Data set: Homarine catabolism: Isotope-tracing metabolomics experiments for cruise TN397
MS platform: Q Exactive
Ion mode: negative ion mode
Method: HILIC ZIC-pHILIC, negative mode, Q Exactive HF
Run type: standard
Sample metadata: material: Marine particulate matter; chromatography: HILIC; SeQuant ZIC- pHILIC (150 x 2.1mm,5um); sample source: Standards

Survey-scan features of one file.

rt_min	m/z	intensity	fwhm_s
5.76	116.024	5.3e5	4
5.76	108.019	4.3e5	7
5.76	186.078	4.1e5	28
5.76	135.067	3.3e5	23
5.76	134.072	3.2e5	20
5.76	162.078	2.8e5	18
5.76	177.078	2.7e5	21
5.76	149.046	2.4e5	7
5.76	173.083	2.4e5	10
5.76	189.078	2.2e5	28
5.76	200.094	1.9e5	14
5.77	213.073	2.0e5	41
5.77	157.123	2.0e5	31
5.77	100.997	1.6e5	5
5.79	61.027	1.9e5	15
5.80	121.028	1.9e5	9
5.80	168.050	1.6e5	14
5.82	89.023	1.7e5	7
5.83	101.060	3.2e5	77
5.85	76.987	4.6e5	8
5.86	103.030	4.1e5	16
5.88	157.051	5.2e5	15
5.88	159.067	5.2e5	5
5.88	108.056	3.4e5	8
5.88	144.056	2.9e5	17
5.88	162.067	2.9e5	24
5.88	67.029	2.5e5	6
5.88	173.083	2.5e5	15
5.88	133.040	1.5e5	6
5.89	111.055	4.9e5	6
5.89	138.066	3.1e5	4
5.89	214.081	1.1e5	7
5.92	184.007	1.6e5	15
5.94	100.761	3.7e5	8
5.94	121.040	2.2e5	5
5.94	115.039	1.6e5	38
5.94	135.030	1.6e5	17
5.95	226.947	1.4e5	23
5.98	137.940	4.2e5	295
5.98	124.016	1.6e5	13
6.00	100.929	2.5e5	16
6.00	61.037	1.8e5	13
6.00	101.119	1.5e5	5
6.01	61.036	1.9e5	16
6.01	161.083	1.8e5	34
6.01	116.927	1.5e5	34
6.03	146.072	5.3e5	9
6.03	172.062	4.3e5	15
6.03	175.062	3.9e5	13
6.03	149.046	3.7e5	13
6.03	135.056	2.9e5	10
6.03	167.057	2.3e5	64
6.03	94.029	2.0e5	16
6.03	123.067	1.8e5	21
6.04	135.970	9.7e4	15
6.06	103.030	2.6e5	11
6.07	168.049	1.5e5	25
6.09	61.004	1.2e5	20
6.11	69.008	3.3e5	10
6.11	76.987	3.0e5	15
6.11	61.027	1.5e5	15
6.12	117.055	2.0e5	21
6.14	162.078	1.9e5	10
6.14	198.078	1.8e5	12
6.14	202.073	1.5e5	24
6.14	165.077	1.2e5	24
6.14	161.046	1.0e5	7
6.14	80.916	8.7e4	5
6.15	61.002	3.0e5	8
6.15	121.028	2.0e5	22
6.15	88.003	1.0e5	19
6.18	61.017	4.9e5	9
6.18	101.078	2.9e5	5
6.18	141.001	1.1e5	12
6.20	237.124	4.6e5	57
6.24	154.946	9.8e4	5
6.27	235.121	9.5e4	36
6.27	239.140	9.3e4	15
6.27	119.024	7.4e4	5
6.29	101.005	3.7e5	17
6.29	154.087	1.4e5	21
6.30	101.118	9.4e4	15
6.30	235.953	6.9e4	7
6.33	214.081	1.2e5	10
6.33	76.003	1.0e5	14
6.36	135.970	9.4e4	30
6.38	61.018	5.3e5	5
6.38	104.024	1.6e5	17
6.38	119.060	1.5e5	15
6.38	205.159	1.5e5	34
6.38	127.050	1.2e5	21
6.38	190.073	1.2e5	15
6.38	95.060	9.0e4	27
6.38	191.093	8.3e4	11
6.38	138.030	8.2e4	16
6.38	221.155	5.9e4	5
6.39	90.009	4.6e5	4
6.39	93.008	3.9e5	4
6.39	96.056	3.6e5	12
6.39	108.019	3.3e5	12
6.39	135.067	3.0e5	5
6.39	177.078	2.9e5	8
6.39	108.056	2.7e5	15
6.39	189.078	2.5e5	6
6.39	135.030	2.4e5	5
6.39	187.062	2.1e5	7
6.39	119.024	2.0e5	7
6.39	160.062	1.8e5	6
6.39	84.019	1.8e5	17
6.39	161.046	1.7e5	7
6.39	146.035	1.6e5	7
6.39	160.051	1.5e5	5
6.39	139.050	1.5e5	15
6.39	92.032	1.4e5	17
6.39	140.046	1.3e5	10
6.39	152.046	1.3e5	25
6.39	173.046	1.2e5	15
6.39	151.062	1.2e5	8
6.39	158.046	1.2e5	13
6.39	164.046	1.1e5	6
6.39	174.078	1.1e5	29
6.39	188.093	1.1e5	15
6.39	98.035	1.0e5	18
6.39	126.904	7.9e4	7
6.39	141.001	7.6e4	12
6.39	85.040	7.5e4	11
6.41	119.034	6.8e4	6
6.42	184.062	1.1e5	16
6.44	172.957	2.3e5	46
6.44	61.037	1.1e5	11
6.45	154.947	1.1e5	10
6.45	96.008	7.5e4	7
6.45	82.960	6.2e4	10
6.45	124.066	4.7e4	5
6.47	200.094	1.1e5	42
6.47	134.059	7.4e4	11
6.47	109.051	6.6e4	7
6.50	101.042	1.8e5	18
6.50	61.004	7.8e4	5
6.51	170.996	9.9e4	35
6.51	216.089	7.0e4	24
6.53	293.176	7.5e4	5
6.54	158.072	8.6e4	11
6.54	84.044	7.8e4	18
6.54	115.029	6.8e4	10
6.54	301.553	4.2e4	11
6.56	78.918	6.0e4	6
6.56	117.055	5.2e4	6
6.59	134.046	1.5e5	24
6.59	214.081	9.5e4	6
6.59	129.055	5.7e4	8
6.59	109.941	5.5e4	14
6.60	78.966	9.0e4	8
6.60	103.014	4.7e4	6
6.65	133.059	1.1e5	28
6.65	148.062	9.8e4	18
6.65	141.066	7.8e4	6
6.65	204.088	7.4e4	20
6.67	105.045	5.3e5	10
6.67	110.035	4.1e5	14
6.67	173.083	2.0e5	12
6.67	104.024	1.4e5	22
6.67	108.039	1.3e5	25
6.67	188.093	1.2e5	7
6.67	98.035	1.1e5	18
6.67	101.077	9.3e4	6
6.67	199.170	6.8e4	18
6.67	134.059	5.9e4	8
6.67	176.057	5.0e4	9
6.67	150.030	4.3e4	7
6.68	190.062	5.2e5	5
6.68	207.089	1.4e5	6
6.68	137.046	1.3e5	9
6.68	225.089	1.1e5	10
6.68	151.062	1.0e5	11
6.68	140.046	9.8e4	7
6.68	94.040	9.5e4	10
6.68	139.050	7.8e4	11
6.68	72.992	6.3e4	7
6.70	126.904	6.4e4	13
6.70	110.024	5.7e4	5
6.71	184.062	1.3e5	25
6.71	61.004	1.2e5	7
6.71	185.083	9.6e4	18
6.71	210.078	7.4e4	6
6.71	158.072	7.0e4	7
6.71	213.088	6.5e4	12
6.73	133.040	1.3e5	25
6.73	158.046	1.3e5	10
6.73	191.093	9.5e4	10
6.73	156.056	7.9e4	15
6.73	183.067	7.3e4	22
6.73	79.956	7.2e4	12
6.73	121.059	5.2e4	6
6.74	92.050	1.4e5	64
6.76	112.998	1.4e5	30
6.76	61.036	1.3e5	33
6.76	100.003	6.6e4	7
6.77	100.970	1.9e5	16
6.77	345.973	1.1e5	7
6.79	383.096	6.3e4	7
6.80	173.006	1.1e5	12
6.80	164.046	8.9e4	10
6.80	84.027	8.2e4	11
6.80	278.125	7.8e4	24
6.82	76.987	3.7e5	4
6.82	65.997	3.0e5	7
6.82	84.019	1.8e5	18
6.82	61.998	1.3e5	11
6.82	87.019	8.5e4	19
6.83	82.960	8.7e4	14
6.83	101.042	8.4e4	12
6.83	216.124	7.1e4	7
6.85	210.059	1.4e5	29
6.85	72.008	1.1e5	34
6.85	78.918	6.6e4	9
6.87	215.074	1.5e5	35
6.87	116.034	1.1e5	41
6.87	123.019	8.0e4	9
6.88	169.098	2.5e5	85
6.90	107.037	1.0e5	15
6.91	103.058	2.2e5	17
6.93	61.037	1.2e5	7
6.94	311.027	2.0e5	10
6.94	135.970	9.1e4	27
6.96	61.115	3.9e5	16
6.96	103.310	1.4e5	14
6.96	102.769	1.3e5	11
6.97	138.019	1.6e5	12
6.97	101.077	1.3e5	17
6.97	328.976	1.2e5	17
6.97	114.935	1.0e5	57
6.99	129.038	3.6e5	16
7.00	103.095	1.8e5	16
7.00	113.035	1.5e5	30
7.00	135.055	1.2e5	13
7.00	119.024	1.1e5	16
7.00	95.060	8.3e4	17
7.02	112.015	1.0e5	34
7.03	141.001	1.1e5	45
7.05	61.036	1.7e5	24
7.05	214.081	1.5e5	30
7.05	96.984	1.5e5	83
7.05	117.091	9.7e4	17
7.05	101.042	8.2e4	11
7.05	152.046	8.1e4	18
7.06	115.029	5.7e4	4
7.08	61.005	9.7e4	13
7.09	124.070	5.5e4	5
7.12	100.970	9.3e4	13
7.12	289.093	9.0e4	13
7.14	103.028	2.0e5	13
7.14	101.076	6.0e4	9
7.15	202.073	8.8e4	8
7.15	84.044	7.3e4	24
7.15	120.019	7.0e4	10
7.15	100.003	5.9e4	8
7.15	117.055	4.7e4	20
7.17	134.071	1.5e5	6
7.17	76.003	8.3e4	6
7.17	94.040	7.1e4	17
7.17	191.093	4.0e4	7
7.18	154.947	9.8e4	23
7.18	82.960	6.3e4	11
7.20	138.030	8.9e4	5
7.20	225.089	8.2e4	11
7.20	188.093	6.9e4	18
7.20	133.059	6.8e4	11
7.20	73.016	6.5e4	11
7.20	142.040	5.3e4	14
7.20	122.071	5.2e4	14
7.20	196.062	4.1e4	6
7.20	201.078	4.0e4	6
7.21	146.072	2.4e5	6
7.21	116.034	1.1e5	27
7.21	79.029	5.4e4	7
7.23	96.976	4.1e5	140
7.23	61.027	8.4e4	7
7.23	174.067	6.5e4	11
7.24	112.039	5.7e4	20
7.24	211.912	4.7e4	4
7.24	248.767	4.4e4	5
7.26	61.017	5.5e5	7
7.26	239.140	6.3e4	26
7.26	68.024	6.2e4	9
7.26	101.078	5.3e4	7
7.27	109.051	7.0e4	10
7.27	123.067	6.9e4	46
7.27	85.040	6.7e4	16
7.27	91.039	5.7e4	13
7.27	164.046	4.7e4	10
7.27	320.011	4.0e4	10
7.29	61.002	3.1e5	6
7.29	204.088	8.5e4	18
7.29	110.024	4.1e4	14
7.29	206.047	4.0e4	7
7.31	171.138	5.4e4	15
7.31	157.011	5.3e4	10
7.32	199.170	4.8e4	14
7.34	172.957	3.2e5	18
7.34	235.953	6.1e4	15
7.34	139.937	6.0e4	14
7.34	239.113	4.1e4	6
7.38	214.081	1.1e5	9
7.41	129.055	6.0e4	55
7.41	337.907	4.2e4	9
7.43	254.882	1.4e5	15
7.43	173.046	7.9e4	29
7.43	95.060	6.6e4	66
7.43	109.051	5.3e4	6
7.45	73.016	7.0e4	75
7.45	191.093	4.3e4	9
7.46	252.884	1.2e5	15
7.48	142.916	4.8e5	9
7.48	140.918	4.4e5	10
7.48	152.002	3.5e5	12
7.48	79.956	1.0e5	13
7.48	245.053	6.4e4	10
7.48	97.947	5.7e4	10
7.49	61.043	5.4e4	14
7.49	150.030	4.6e4	10
7.51	168.033	1.8e5	13
7.51	118.941	1.1e5	17
7.51	140.071	6.7e4	15
7.51	349.111	6.2e4	9
7.51	213.088	4.7e4	7
7.51	303.681	4.4e4	4
7.52	61.004	8.7e4	14
7.52	179.057	6.5e4	18
7.54	146.071	3.6e5	7
7.54	190.062	3.1e5	8
7.54	122.035	2.8e5	14
7.54	104.042	2.0e5	18
7.54	108.039	1.0e5	11
7.54	133.040	9.6e4	16
7.54	94.040	9.4e4	7
7.54	178.062	6.4e4	10
7.54	108.044	5.7e4	17
7.54	183.067	5.6e4	7
7.54	126.030	4.6e4	13
7.54	239.106	4.2e4	9
7.55	471.944	7.2e4	4
7.55	228.070	4.9e4	36
7.57	124.971	5.7e4	14
7.62	141.055	7.4e4	53
7.65	105.045	4.8e5	37
7.65	66.009	4.4e5	6
7.65	122.035	3.6e5	26
7.65	124.051	3.6e5	31
7.65	108.019	2.6e5	5
7.65	125.035	1.7e5	16
7.65	160.062	1.5e5	6
7.65	76.003	1.2e5	19
7.65	174.067	1.1e5	6
7.65	174.078	1.1e5	15
7.65	137.046	1.1e5	9
7.65	98.035	1.0e5	18
7.65	140.046	1.0e5	27
7.65	158.046	8.4e4	22
7.65	201.078	7.7e4	19
7.65	150.030	7.5e4	41
7.65	216.089	6.8e4	17
7.65	138.030	6.2e4	28
7.65	205.073	6.2e4	7
7.65	211.073	5.2e4	18
7.65	122.071	4.8e4	17
7.65	158.072	4.7e4	19
7.66	185.045	1.1e5	28
7.68	82.960	6.6e4	34
7.69	264.109	1.0e5	20
7.69	110.024	5.7e4	6
7.69	239.140	5.5e4	35
7.71	61.001	4.5e5	7
7.71	154.947	1.8e5	11
7.71	97.065	1.3e5	37
7.72	61.027	8.7e4	15
7.72	173.957	4.8e4	12
7.72	235.954	4.7e4	14
7.74	112.014	4.4e4	23
7.75	235.121	6.1e4	77
7.75	293.176	5.3e4	49
7.75	157.011	5.2e4	14
7.75	164.035	4.5e4	11
7.77	76.987	2.2e5	20
7.77	164.046	6.1e4	20
7.77	79.029	4.3e4	11
7.79	61.017	4.8e5	10
7.82	94.004	6.9e4	11
7.82	107.049	4.1e4	8
7.83	116.034	5.5e4	4
7.85	176.990	1.3e5	15
7.85	188.093	5.1e4	89
7.85	211.912	4.8e4	8
7.88	131.035	4.3e5	7
7.88	146.071	3.7e5	5
7.88	190.062	3.2e5	7
7.88	175.062	2.1e5	6
7.88	160.062	1.6e5	4
7.88	179.057	1.1e5	6
7.88	225.089	1.0e5	7
